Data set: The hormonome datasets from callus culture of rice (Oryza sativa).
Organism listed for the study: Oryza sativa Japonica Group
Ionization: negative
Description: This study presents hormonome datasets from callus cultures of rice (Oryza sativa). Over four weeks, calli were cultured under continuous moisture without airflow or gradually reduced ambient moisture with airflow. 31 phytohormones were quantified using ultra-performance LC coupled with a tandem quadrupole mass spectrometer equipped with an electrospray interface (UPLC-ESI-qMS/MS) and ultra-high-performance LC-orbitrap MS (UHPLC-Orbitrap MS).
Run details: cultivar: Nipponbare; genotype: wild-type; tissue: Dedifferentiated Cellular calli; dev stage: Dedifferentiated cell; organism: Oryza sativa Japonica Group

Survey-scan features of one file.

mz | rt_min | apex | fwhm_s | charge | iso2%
331.193 | 17.60 | 8.3e3 | 6 | - | -
333.077 | 17.63 | 3.4e3 | 5 | - | -
333.100 | 17.64 | 2.8e3 | 11 | - | -
331.256 | 17.67 | 1.4e4 | 7 | - | -
331.168 | 17.67 | 9.2e3 | 3 | - | -
331.000 | 17.69 | 1.4e4 | 58 | - | -
331.104 | 17.69 | 7.0e3 | 10 | - | -
331.193 | 17.69 | 5.3e3 | 3 | - | -
333.207 | 17.70 | 2.0e4 | 13 | - | -
333.182 | 17.82 | 5.4e3 | 15 | - | -
333.031 | 17.82 | 1.3e3 | 3 | - | -
331.177 | 17.86 | 2.2e5 | 17 | - | -
333.120 | 17.89 | 4.0e3 | 17 | - | -
331.204 | 17.89 | 9.1e3 | 16 | - | -
331.122 | 17.92 | 7.3e3 | 15 | - | -
331.096 | 17.94 | 1.7e3 | 3 | - | -
333.168 | 17.99 | 1.7e6 | 8 | - | -
333.111 | 18.05 | 3.9e3 | 2 | - | -
331.095 | 18.05 | 1.9e3 | 4 | - | -
333.101 | 18.06 | 2.9e3 | 8 | - | -
333.229 | 18.08 | 4.3e3 | 10 | - | -
331.192 | 18.09 | 5.7e4 | 9 | - | -
331.213 | 18.11 | 4.1e5 | 9 | - | -
333.284 | 18.11 | 1.9e3 | 5 | - | -
333.218 | 18.12 | 9.2e3 | 8 | - | -
333.111 | 18.12 | 2.0e3 | 3 | - | -
333.184 | 18.13 | 6.4e3 | 6 | - | -
333.182 | 18.13 | 6.1e3 | 13 | - | -
333.285 | 18.15 | 1.4e3 | 2 | - | -
331.168 | 18.15 | 5.9e3 | 16 | - | -
331.249 | 18.18 | 3.0e5 | 8 | - | -
333.208 | 18.18 | 4.0e5 | 8 | - | -
333.111 | 18.25 | 1.5e3 | 2 | - | -
333.120 | 18.28 | 3.6e3 | 4 | - | -
333.112 | 18.31 | 2.3e3 | 3 | - | -
333.219 | 18.33 | 2.6e3 | 9 | - | -
331.156 | 18.35 | 1.7e4 | 15 | - | -
333.228 | 18.36 | 5.1e3 | 22 | - | -
333.111 | 18.37 | 1.9e3 | 8 | - | -
331.203 | 18.38 | 1.2e4 | 12 | - | -
331.132 | 18.41 | 3.2e3 | 7 | - | -
333.171 | 18.42 | 3.1e4 | 9 | - | -
333.120 | 18.45 | 3.0e3 | 10 | - | -
333.100 | 18.45 | 2.3e3 | 6 | - | -
331.076 | 18.48 | 2.9e3 | 3 | - | -
328.149 | 18.53 | 2.9e3 | 5 | - | -
322.130 | 18.55 | 3.1e4 | 8 | - | -
322.151 | 18.57 | 2.5e3 | 5 | - | -
322.115 | 18.59 | 1.6e3 | 5 | - | -
328.157 | 18.60 | 2.6e3 | 9 | - | -
328.120 | 18.62 | 3.8e3 | 11 | - | -
322.151 | 18.64 | 1.7e3 | 3 | - | -
328.177 | 18.70 | 9.3e3 | 21 | - | -
328.157 | 18.70 | 2.9e3 | 6 | - | -
322.115 | 18.71 | 2.3e3 | 14 | - | -
328.140 | 18.72 | 5.3e3 | 37 | - | -
328.129 | 18.72 | 2.4e3 | 4 | - | -
328.149 | 18.74 | 2.6e3 | 14 | - | -
322.211 | 18.75 | 1.5e3 | 4 | - | -
322.094 | 18.78 | 2.1e3 | 2 | - | -
328.215 | 18.82 | 2.3e4 | 13 | - | -
322.139 | 18.86 | 2.2e3 | 28 | - | -
322.188 | 18.91 | 4.4e3 | 9 | - | -
322.116 | 18.95 | 1.4e3 | 2 | - | -
328.157 | 18.96 | 4.2e3 | 8 | - | -
322.203 | 19.01 | 8.1e4 | 9 | - | -
328.249 | 19.03 | 1.6e3 | 7 | - | -
328.149 | 19.11 | 4.7e3 | 12 | - | -
322.166 | 19.12 | 2.0e4 | 21 | - | -
322.094 | 19.13 | 4.0e3 | 5 | - | -
328.248 | 19.15 | 2.1e3 | 3 | - | -
322.152 | 19.20 | 4.0e3 | 10 | - | -
322.112 | 19.20 | 3.2e3 | 8 | - | -
322.138 | 19.21 | 2.0e3 | 9 | - | -
328.222 | 19.23 | 8.4e5 | 14 | - | -
322.187 | 19.26 | 1.7e3 | 2 | - | -
328.248 | 19.30 | 1.4e3 | 4 | - | -
322.175 | 19.34 | 3.3e4 | 21 | - | -
328.149 | 19.34 | 2.4e3 | 4 | - | -
322.130 | 19.38 | 1.8e4 | 12 | - | -
328.121 | 19.43 | 4.7e3 | 12 | - | -
328.157 | 19.44 | 2.8e3 | 8 | - | -
322.108 | 19.49 | 3.3e3 | 4 | - | -
328.223 | 19.54 | 4.6e6 | 9 | - | -
322.203 | 19.55 | 2.3e6 | 10 | - | -
328.177 | 19.65 | 1.4e4 | 12 | - | -
328.243 | 19.68 | 8.0e3 | 8 | - | -
328.121 | 19.68 | 5.7e3 | 9 | - | -
328.196 | 19.68 | 2.3e3 | 4 | - | -
328.149 | 19.69 | 2.4e3 | 2 | - | -
328.249 | 19.71 | 3.8e3 | 3 | - | -
322.109 | 19.72 | 5.8e4 | 9 | - | -
322.094 | 19.92 | 1.6e3 | 4 | - | -
322.187 | 19.97 | 2.5e3 | 7 | - | -
328.168 | 19.98 | 1.4e3 | 2 | - | -
328.149 | 20.02 | 4.1e3 | 10 | - | -
322.137 | 20.05 | 1.5e4 | 9 | - | -
328.121 | 20.12 | 2.9e3 | 15 | - | -
328.141 | 20.13 | 7.4e3 | 14 | - | -
328.248 | 20.18 | 1.7e3 | 6 | - | -
322.094 | 20.21 | 1.9e3 | 8 | - | -
322.187 | 20.24 | 2.8e3 | 11 | - | -
328.149 | 20.24 | 2.5e3 | 5 | - | -
322.129 | 20.25 | 3.4e3 | 8 | - | -
322.094 | 20.30 | 1.8e3 | 3 | - | -
328.249 | 20.33 | 1.4e3 | 7 | - | -
322.094 | 20.36 | 2.0e3 | 3 | - | -
322.188 | 20.38 | 1.2e3 | 2 | - | -
328.248 | 20.43 | 2.0e3 | 5 | - | -
